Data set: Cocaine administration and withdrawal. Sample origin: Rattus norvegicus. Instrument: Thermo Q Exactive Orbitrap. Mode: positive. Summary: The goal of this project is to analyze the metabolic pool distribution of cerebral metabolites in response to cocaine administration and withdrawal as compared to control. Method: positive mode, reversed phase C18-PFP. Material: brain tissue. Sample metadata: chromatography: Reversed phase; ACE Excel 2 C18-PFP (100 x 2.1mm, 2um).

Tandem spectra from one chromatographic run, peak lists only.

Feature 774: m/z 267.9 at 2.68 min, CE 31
m/e	Relative intensity
86.1	8
124.1	30
126.3	17
151.1	14
182.2	48
207.2	9
209.1	23
210.3	14
211.2	76
221.1	29
222.1	30
223.1	21
224.1	24
225.2	23
235.0	31
236.1	14
237.1	14
238.0	37
239.1	46
240.1	39
241.0	10
249.2	95
250.1	65
251.1	100
252.1	32
253.1	18
258.6	17
259.3	9

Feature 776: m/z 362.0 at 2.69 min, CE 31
m/e	Relative intensity
344.1	100

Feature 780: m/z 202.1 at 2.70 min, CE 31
m/e	Relative intensity
154.1	5
155.2	32
156.1	100
157.0	4
185.0	11

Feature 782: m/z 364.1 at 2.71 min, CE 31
m/e	Relative intensity
345.2	54
346.1	100

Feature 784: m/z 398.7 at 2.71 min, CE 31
m/e	Relative intensity
181.9	22
200.1	76
208.3	27
224.0	23
245.2	22
248.1	24
263.2	50
282.2	27
297.3	55
307.1	62
308.0	27
313.4	42
338.4	34
339.2	40
341.2	45
342.5	59
343.4	33
352.3	100
353.3	53
354.3	21
355.2	25
356.3	39
371.5	54
380.1	74
381.2	72
382.2	24
386.5	33
389.5	21

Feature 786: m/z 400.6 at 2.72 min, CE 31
m/e	Relative intensity
154.1	11
156.1	7
200.0	100
201.1	29
202.1	80
340.7	4
341.4	7
354.5	4
369.3	5
381.1	7
382.3	19
383.2	21
384.2	7

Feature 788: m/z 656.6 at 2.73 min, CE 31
m/e	Relative intensity
563.2	5
595.5	31
623.3	8
643.3	10
644.8	100
647.5	10

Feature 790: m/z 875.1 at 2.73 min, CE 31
m/e	Relative intensity
546.3	12
551.6	16
664.2	53
673.2	12
674.3	14
720.5	14
721.1	13
755.6	20
787.7	12
789.3	12
793.4	54
794.4	17
817.2	23
823.1	100
824.0	26
825.0	14
826.5	13
829.0	20
829.9	16
830.8	34
836.3	25
837.0	28
840.2	11
853.2	35
854.1	18
857.2	26
863.1	89
864.2	14

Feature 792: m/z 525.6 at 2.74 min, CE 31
m/e	Relative intensity
181.1	4
217.2	12
245.2	24
319.3	5
416.1	5
427.4	7
473.1	5
476.4	8
483.9	100
498.8	6
511.6	64
514.8	25
515.7	18

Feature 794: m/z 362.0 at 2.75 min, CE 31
m/e	Relative intensity
344.1	100

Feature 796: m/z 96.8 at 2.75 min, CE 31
m/e	Relative intensity
55.2	39
69.1	100
78.0	6
79.1	44
82.3	5

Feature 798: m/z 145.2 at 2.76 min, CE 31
m/e	Relative intensity
85.1	100
86.1	6
103.2	6
127.1	47

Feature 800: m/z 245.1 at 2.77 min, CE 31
m/e	Relative intensity
227.1	100

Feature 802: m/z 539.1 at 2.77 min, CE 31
m/e	Relative intensity
377.2	100

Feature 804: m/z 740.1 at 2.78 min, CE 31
m/e	Relative intensity
235.2	23
263.0	19
334.3	6
449.2	9
569.2	11
570.2	5
578.2	8
606.5	5
638.9	12
644.7	90
645.6	17
664.2	19
665.1	7
669.5	14
670.3	11
674.3	100
675.2	7
681.3	26
682.0	31
687.3	23
688.2	7
692.2	7
698.8	7
700.8	5
720.2	5
721.2	6
726.7	9
729.9	6

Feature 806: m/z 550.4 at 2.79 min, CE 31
m/e	Relative intensity
215.1	10
243.1	21
317.3	6
463.5	12
494.7	4
500.6	4
510.5	6
528.3	10
529.3	6
532.2	19
536.8	5
538.3	100

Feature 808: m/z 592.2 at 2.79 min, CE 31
m/e	Relative intensity
235.1	34
236.3	5
263.1	29
264.0	4
334.2	4
426.1	11
434.8	12
440.0	6
448.6	16
449.3	12
483.8	100
484.4	32
504.0	11
511.5	38
512.8	16
515.9	17
552.6	6
559.2	8
562.5	7
567.0	14
569.3	21
578.2	10
579.2	4
581.5	5

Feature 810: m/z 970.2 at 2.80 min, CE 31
m/e	Relative intensity
886.4	10
891.3	10
893.5	11
896.8	16
913.4	10
917.2	18
920.7	12
922.6	10
923.5	11
925.1	14
926.1	25
929.7	55
930.8	13
934.2	11
936.7	12
938.4	13
940.4	55
941.5	13
943.0	10
944.1	100
947.2	31
948.1	11
954.2	10
955.2	10
956.0	11
957.4	29
958.3	14
959.4	17

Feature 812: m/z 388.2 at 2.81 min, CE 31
m/e	Relative intensity
371.2	100

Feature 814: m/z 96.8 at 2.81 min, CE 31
m/e	Relative intensity
55.0	100
67.1	21
68.2	17
69.2	69
78.0	14
79.1	96
80.0	5

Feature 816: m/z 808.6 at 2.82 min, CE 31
m/e	Relative intensity
630.7	15
677.1	16
708.5	19
763.2	12
765.2	9
767.7	18
772.1	21
774.0	10
775.1	32
776.1	20
776.8	17
778.2	16
779.3	20
780.9	27
782.2	25
783.6	69
784.3	30
785.5	19
786.8	100
787.5	17
788.8	26
789.8	52
791.0	11
794.5	12
795.3	48
796.6	25
797.8	29
799.7	13

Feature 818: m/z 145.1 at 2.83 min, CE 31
m/e	Relative intensity
85.1	100
86.1	5
103.2	5
127.0	46

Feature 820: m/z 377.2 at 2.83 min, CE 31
m/e	Relative intensity
243.1	100
244.1	12
359.2	13

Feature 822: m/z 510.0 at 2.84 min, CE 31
m/e	Relative intensity
177.1	32
205.0	29
333.1	19
449.5	12
454.4	100
455.2	9
458.9	86
492.2	4
493.4	6
495.7	7
501.2	13

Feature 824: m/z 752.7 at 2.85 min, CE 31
m/e	Relative intensity
377.3	21
507.8	20
511.8	29
549.5	19
655.2	35
663.2	35
666.4	41
670.9	20
687.1	32
691.2	19
692.1	26
693.4	20
694.0	20
695.5	61
696.9	33
708.2	28
712.6	40
713.4	18
714.6	25
720.2	32
724.8	41
733.5	50
734.3	46
735.4	58
736.3	27
739.3	100
740.4	20
744.3	23

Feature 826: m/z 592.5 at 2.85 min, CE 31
m/e	Relative intensity
217.1	7
245.2	14
359.2	4
416.2	4
483.9	8
527.1	6
531.3	22
546.0	6
553.4	6
559.4	100
562.1	5
563.1	9
570.8	7
571.7	5
575.3	4
576.9	27
577.9	6
579.0	21
579.6	9
583.5	37

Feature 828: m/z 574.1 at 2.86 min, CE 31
m/e	Relative intensity
185.1	47
314.1	9
317.3	11
408.8	8
415.1	11
446.5	11
484.3	8
500.6	9
502.3	8
506.4	27
507.2	8
512.5	28
513.2	8
516.3	23
530.8	6
544.2	26
550.4	19
551.8	31
552.4	15
553.5	20
555.4	12
556.4	9
557.3	21
558.9	9
559.6	11
562.1	100
563.4	8
564.1	15

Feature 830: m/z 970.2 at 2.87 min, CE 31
m/e	Relative intensity
840.6	12
893.4	10
897.4	12
902.6	13
917.3	15
920.5	14
922.6	15
923.9	14
925.0	15
926.0	39
926.9	14
929.8	66
936.7	23
937.7	12
939.9	12
940.5	44
941.2	11
943.9	100
944.7	28
947.1	32
947.8	11
950.8	12
954.1	20
955.6	11
956.8	14
957.7	19
958.8	10
959.8	17

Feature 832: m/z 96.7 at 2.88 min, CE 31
m/e	Relative intensity
55.2	18
67.2	18
69.2	100
79.1	82

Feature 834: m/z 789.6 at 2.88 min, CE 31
m/e	Relative intensity
319.2	12
416.2	22
518.3	13
527.2	17
528.1	15
536.2	26
546.2	19
563.3	32
661.7	13
670.1	15
673.3	18
674.3	25
691.4	21
702.0	25
707.9	67
708.8	26
725.2	22
743.7	38
744.5	20
745.2	37
746.0	17
751.1	47
760.6	27
763.3	15
771.8	24
777.4	100
778.1	74
778.9	17

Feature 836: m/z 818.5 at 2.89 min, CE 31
m/e	Relative intensity
377.2	13
450.2	7
460.0	12
478.1	14
479.2	6
559.2	24
560.3	12
569.3	8
577.3	15
613.2	7
630.4	9
631.3	8
644.8	88
681.6	21
687.5	11
736.3	22
755.4	50
756.3	11
763.4	19
764.3	16
768.3	100
769.1	34
788.5	8
793.2	40
793.9	66
795.1	7
802.4	9
804.9	16

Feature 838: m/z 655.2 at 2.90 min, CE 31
m/e	Relative intensity
201.0	6
377.2	5
478.2	9
483.9	16
516.0	5
559.1	10
560.2	4
577.2	9
595.4	9
606.0	4
611.4	4
614.9	6
623.4	4
627.5	5
630.2	9
631.2	5
644.4	48
645.0	100

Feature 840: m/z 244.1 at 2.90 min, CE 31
m/e	Relative intensity
198.1	100
226.9	7

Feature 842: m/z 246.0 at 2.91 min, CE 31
m/e	Relative intensity
199.2	14
200.0	100
201.1	7
229.0	10

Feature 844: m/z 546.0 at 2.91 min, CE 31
m/e	Relative intensity
173.2	10
201.1	14
250.2	6
267.1	9
278.1	9
289.2	8
316.1	5
324.7	8
427.2	9
442.3	13
446.8	10
453.5	9
454.2	5
476.6	31
478.1	21
483.9	87
498.8	12
502.4	23
511.5	76
515.9	100
518.4	9
521.9	62
525.5	39
527.4	5
532.6	43
535.5	7
536.1	54
537.0	8

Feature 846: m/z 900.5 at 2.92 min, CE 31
m/e	Relative intensity
536.1	14
592.6	14
716.4	12
725.3	14
744.9	13
789.2	12
789.8	19
806.9	33
807.7	38
813.0	75
813.6	42
815.7	11
824.9	12
829.4	42
830.2	12
838.0	100
838.6	99
839.3	36
840.3	8
845.6	25
846.6	8
849.1	15
854.8	35
878.5	10
879.5	8
884.8	18
885.7	12
888.8	68

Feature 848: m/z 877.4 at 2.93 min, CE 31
m/e	Relative intensity
518.1	41
600.1	18
649.6	23
665.5	17
666.2	16
684.2	12
693.0	23
693.6	38
699.0	13
699.7	19
716.9	28
717.6	13
726.5	100
749.5	30
782.7	12
783.4	12
791.5	41
792.2	58
813.7	13
824.8	30
831.0	51
832.4	19
833.1	28
840.8	17
841.5	13
848.6	12
852.5	19
863.4	30

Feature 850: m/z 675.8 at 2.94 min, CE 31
m/e	Relative intensity
235.2	50
263.1	48
334.3	12
423.5	7
449.2	14
484.0	16
535.7	7
536.4	8
553.4	13
559.3	100
560.1	17
578.1	15
590.1	9
592.8	9
595.8	21
596.4	39
602.1	29
605.8	32
609.9	38
610.5	15
635.2	21
641.4	12
651.2	26
662.4	12
663.5	12
664.3	25
665.3	8
666.2	7

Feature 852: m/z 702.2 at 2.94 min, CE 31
m/e	Relative intensity
396.1	5
414.3	5
495.2	4
513.3	6
517.8	11
518.6	11
568.1	5
592.7	6
600.1	6
631.9	4
641.9	8
644.1	4
644.9	5
649.6	7
654.4	4
657.9	6
661.5	7
664.6	17
665.3	100
666.2	57
667.2	5
678.7	6
682.6	12
683.9	15
684.7	5
687.2	7
693.3	11

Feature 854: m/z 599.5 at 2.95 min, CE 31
m/e	Relative intensity
217.1	8
245.0	18
416.2	6
528.2	4
533.9	7
538.5	26
546.2	5
562.5	7
563.3	9
568.7	100
580.1	4
581.6	4
586.2	33
590.5	41

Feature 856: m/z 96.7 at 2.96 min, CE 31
m/e	Relative intensity
55.1	53
57.2	7
66.7	6
69.2	100
79.1	71
97.1	9

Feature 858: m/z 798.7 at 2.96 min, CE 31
m/e	Relative intensity
416.1	11
528.3	10
546.1	13
550.0	19
563.2	22
605.4	10
606.6	11
673.3	12
674.2	25
675.2	9
679.5	14
691.3	21
711.6	32
717.2	45
718.0	18
739.1	24
748.6	13
752.5	13
753.3	22
754.5	32
758.1	11
760.2	13
760.9	16
772.7	9
781.5	20
783.6	15
786.5	11
787.2	100

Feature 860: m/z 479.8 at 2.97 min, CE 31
m/e	Relative intensity
245.0	8
268.1	9
282.2	5
332.1	4
337.5	16
338.4	5
346.2	62
416.1	7
426.8	100
449.4	5
454.6	11
458.8	11
469.1	9

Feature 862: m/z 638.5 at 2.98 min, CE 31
m/e	Relative intensity
245.1	5
286.1	7
415.3	5
488.4	7
512.2	5
529.3	11
530.3	5
542.9	7
558.0	15
564.1	100
569.3	12
586.5	8
587.3	5
591.5	15
594.8	12
596.0	28
599.5	6
600.6	30
601.2	20
604.1	15
606.5	16
607.2	5
609.2	8
612.9	6
613.7	10
623.3	6
625.2	4
629.4	7

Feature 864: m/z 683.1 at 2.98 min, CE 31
m/e	Relative intensity
235.2	63
236.3	7
263.0	43
264.1	10
334.2	10
449.0	17
487.3	10
493.1	13
549.9	9
550.6	14
560.3	7
562.7	26
568.7	100
569.4	17
578.2	18
605.5	63
606.4	11
611.2	28
612.2	23
612.9	16
617.2	67
618.0	7
638.2	6
642.1	26
644.2	15
660.4	27
669.5	14
673.6	29

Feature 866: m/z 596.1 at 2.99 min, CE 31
m/e	Relative intensity
217.1	11
245.0	20
416.2	7
488.6	5
530.2	5
534.9	28
546.2	6
558.3	6
563.2	8
564.1	100
582.7	34
586.9	45

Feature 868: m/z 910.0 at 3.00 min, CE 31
m/e	Relative intensity
550.2	8
606.4	8
675.3	7
739.2	13
754.4	6
760.7	10
783.7	5
792.5	5
798.8	12
816.1	8
816.8	38
822.4	32
823.0	36
830.6	7
839.3	5
843.3	29
844.3	6
852.0	69
852.8	100
858.1	12
860.9	5
864.4	24
873.5	13
874.5	7
879.3	7
889.1	6
898.0	54
898.9	16

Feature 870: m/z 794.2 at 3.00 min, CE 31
m/e	Relative intensity
319.2	14
528.2	17
542.9	22
546.4	16
563.3	22
599.6	22
673.4	15
674.3	34
675.2	21
691.4	33
706.8	25
707.4	16
712.8	74
713.7	15
732.0	15
732.8	13
742.7	18
743.9	20
748.4	36
749.2	30
750.0	43
755.8	43
767.7	30
768.4	15
776.7	25
778.7	21
782.1	100
782.8	100

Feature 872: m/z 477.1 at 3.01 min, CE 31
m/e	Relative intensity
245.1	6
259.5	6
268.2	8
323.7	4
328.9	7
332.1	4
337.7	26
346.2	49
346.8	18
416.1	10
423.3	100
451.1	8
455.4	13
458.8	4
466.3	8

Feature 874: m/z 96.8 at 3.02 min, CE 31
m/e	Relative intensity
55.1	61
55.8	12
57.1	5
67.1	19
68.1	19
69.1	84
79.1	100
97.1	25

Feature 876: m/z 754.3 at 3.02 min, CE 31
m/e	Relative intensity
278.1	6
315.1	7
377.3	9
450.2	8
460.0	10
478.2	22
542.3	7
559.2	97
560.0	29
577.2	20
578.3	8
595.9	8
601.8	7
630.3	16
631.2	8
648.3	12
651.0	10
670.2	42
699.7	20
700.6	7
702.2	12
704.3	100
705.6	8
707.7	17
708.4	36
739.4	14
740.8	8
745.1	10
